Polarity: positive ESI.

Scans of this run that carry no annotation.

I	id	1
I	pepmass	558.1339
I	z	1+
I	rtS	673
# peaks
> 418.9953  1000
> 91.0575  473
> 359.0288  415
> 489.0551  332
> 223.0640  321
> 285.0098  294
> 344.9773  222
> 167.0547  216
> 225.0435  205
> 357.0503  173
> 415.0368  169
> 299.0615  148
> 268.9797  130
> 301.0399  67
> 447.3473  49
> 219.1747  41
> 149.0445  38
> 117.0911  38
> 87.0440  38
> 402.9637  37
> 172.9197  36
> 303.0182  34
> 421.7365  33
> 227.0222  32
> 265.8349  32
> 88.0609  28

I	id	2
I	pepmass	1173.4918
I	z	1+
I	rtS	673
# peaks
> 281.0993  1000
> 195.0629  712
> 367.1367  490
> 1173.4928  334
> 295.1148  277
> 453.1735  220
> 381.1526  181
> 209.0782  139
> 467.1886  97
> 299.1096  95
> 539.2100  90
> 625.2477  68
> 553.2278  66
> 213.0744  65
> 639.2621  56
> 313.1273  34
> 385.1464  28
> 897.3627  26
> 399.1635  23
> 711.2758  22
> 227.0891  22

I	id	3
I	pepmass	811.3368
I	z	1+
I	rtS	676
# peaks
> 811.3370  1000
> 281.0994  541
> 195.0629  399
> 295.1148  357
> 381.1521  259
> 367.1369  252
> 467.1884  204
> 209.0787  160
> 553.2260  146
> 453.1734  119
> 639.2639  113
> 725.3021  95
> 184.0734  62
> 539.2090  48
> 117.0908  12

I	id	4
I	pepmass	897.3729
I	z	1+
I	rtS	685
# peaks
> 897.3730  1000
> 281.0993  795
> 195.0628  575
> 295.1147  393
> 367.1365  344
> 381.1530  222
> 467.1889  188
> 553.2269  181
> 209.0784  179
> 453.1743  155
> 639.2656  128
> 811.3314  93
> 539.2087  85
> 725.2993  80
> 625.2452  54
> 109.0262  16

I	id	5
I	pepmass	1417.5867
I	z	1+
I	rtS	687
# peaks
> 281.0992  1000
> 367.1366  463
> 195.0631  461
> 453.1719  198
> 299.1109  100
> 539.2097  77
> 625.2447  75
> 1417.5822  72
> 711.2877  40
> 1202.8595  26
> 213.0746  24
> 385.1447  24
> 822.2932  23

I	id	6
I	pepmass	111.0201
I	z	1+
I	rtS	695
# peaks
> 88.0043  1000
> 97.0096  545
> 106.0147  27
> 87.0041  21

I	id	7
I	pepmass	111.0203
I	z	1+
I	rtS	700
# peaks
> 88.0043  1000
> 97.0095  576
> 106.0148  27

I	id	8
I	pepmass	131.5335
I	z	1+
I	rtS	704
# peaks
> 88.0043  1000
> 97.0096  551
> 115.9641  309
> 116.9720  64
> 111.0203  36
> 86.0966  30
> 78.9989  27
> 106.0148  26

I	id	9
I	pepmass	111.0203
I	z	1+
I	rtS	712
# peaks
> 88.0043  1000
> 97.0096  554
> 106.0149  26
> 87.0040  22

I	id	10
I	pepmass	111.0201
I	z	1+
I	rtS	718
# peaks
> 88.0043  1000
> 97.0095  583
> 106.0149  34

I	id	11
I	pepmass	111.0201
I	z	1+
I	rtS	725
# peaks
> 88.0043  1000
> 97.0095  607
> 106.0147  35
> 87.0041  22

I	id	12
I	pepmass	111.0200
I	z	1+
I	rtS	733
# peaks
> 88.0043  1000
> 97.0095  558
> 106.0147  38
> 87.0040  25

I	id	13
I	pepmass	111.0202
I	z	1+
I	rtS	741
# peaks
> 88.0043  1000
> 97.0095  602
> 106.0150  34
> 78.9991  21
> 87.0042  21

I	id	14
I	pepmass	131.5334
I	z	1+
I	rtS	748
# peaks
> 88.0042  1000
> 97.0095  571
> 115.9640  340
> 116.9720  68
> 111.0202  38
> 86.0965  32
> 106.0148  30
> 86.0601  24
> 78.9988  24

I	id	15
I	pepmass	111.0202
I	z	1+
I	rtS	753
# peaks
> 88.0043  1000
> 97.0095  570
> 106.0147  27

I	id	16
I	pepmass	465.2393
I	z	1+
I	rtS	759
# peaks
> 465.2406  1000
> 219.1744  549
> 420.1845  140
> 247.0727  54
> 203.1434  25
> 81.0701  23
> 280.1533  22
> 402.1721  21
> 95.0855  16
> 89.0600  16
> 93.0701  15
> 241.1557  15

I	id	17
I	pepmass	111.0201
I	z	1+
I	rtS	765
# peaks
> 88.0042  1000
> 97.0095  585
> 106.0148  31

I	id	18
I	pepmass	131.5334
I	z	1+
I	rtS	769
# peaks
> 88.0043  1000
> 97.0095  608
> 115.9641  341
> 116.9720  66
> 111.0201  40
> 106.0147  26
> 86.0964  24
> 78.9990  23

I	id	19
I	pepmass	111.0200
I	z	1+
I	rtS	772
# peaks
> 88.0042  1000
> 97.0095  630
> 106.0150  33

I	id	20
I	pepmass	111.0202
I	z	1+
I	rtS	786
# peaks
> 88.0043  1000
> 97.0095  558
> 83.0605  32

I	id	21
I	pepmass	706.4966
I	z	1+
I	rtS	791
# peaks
> 495.2662  1000
> 607.3918  583
> 439.2036  571
> 551.3287  569
> 663.4547  413
> 383.1407  335
> 327.0780  126

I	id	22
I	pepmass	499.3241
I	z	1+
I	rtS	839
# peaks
> 101.0711  1000
> 87.0441  158
> 108.9695  28

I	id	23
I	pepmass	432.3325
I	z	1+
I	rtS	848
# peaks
> 172.1154  1000
> 222.0987  714
> 116.0529  325
> 432.3361  323
> 204.0877  64
> 85.1014  57
> 88.9886  45
> 183.8906  44
> 183.7860  40

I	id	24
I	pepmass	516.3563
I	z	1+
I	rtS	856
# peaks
> 361.1928  1000
> 417.2564  453
> 473.3181  281
> 305.1277  99
> 249.0668  79
> 250.0834  69
> 451.5101  66
> 245.7527  61
> 375.1562  60
> 213.9934  53

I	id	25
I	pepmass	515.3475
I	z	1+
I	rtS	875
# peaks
> 515.3482  1000
> 209.1148  739
> 291.0970  160
> 403.2221  73
> 366.4282  44
> 91.8983  37
> 123.0815  36
> 92.9170  36
> 91.0774  34
> 75.0961  32

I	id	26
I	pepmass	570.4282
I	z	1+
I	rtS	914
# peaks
> 191.0103  1000
> 247.0729  862
> 303.1354  256
> 149.0962  48
> 247.0491  38
> 524.1392  29
> 447.3481  23
> 534.4655  23
> 89.0597  21
> 478.4209  21

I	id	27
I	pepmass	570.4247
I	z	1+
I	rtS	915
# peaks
> 191.0104  1000
> 247.0730  957
> 303.1355  292
> 196.9985  39
> 111.9259  38
> 248.9216  36

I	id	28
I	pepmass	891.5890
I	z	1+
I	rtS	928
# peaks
> 891.5836  1000
> 90.9767  263
> 288.9220  135
> 158.9643  73
> 220.9355  73
> 226.9517  45
> 782.0063  42
> 491.7638  37
> 786.2171  33
> 425.4025  31
> 155.8227  30

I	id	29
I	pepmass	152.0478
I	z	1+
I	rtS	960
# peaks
> 152.0474  1000
> 88.0044  318
> 97.0097  218
> 88.0232  107
> 115.9644  103
> 129.0204  92
> 133.9746  56
> 110.0598  38
> 84.9598  24
> 79.0182  23
> 101.0250  23
> 111.0202  22
> 138.9805  19
> 119.0356  15
> 106.0043  14
> 128.0194  13
> 100.0139  12
> 147.0311  12
> 116.9719  11
> 109.0189  11
> 86.0125  10
> 129.9290  9
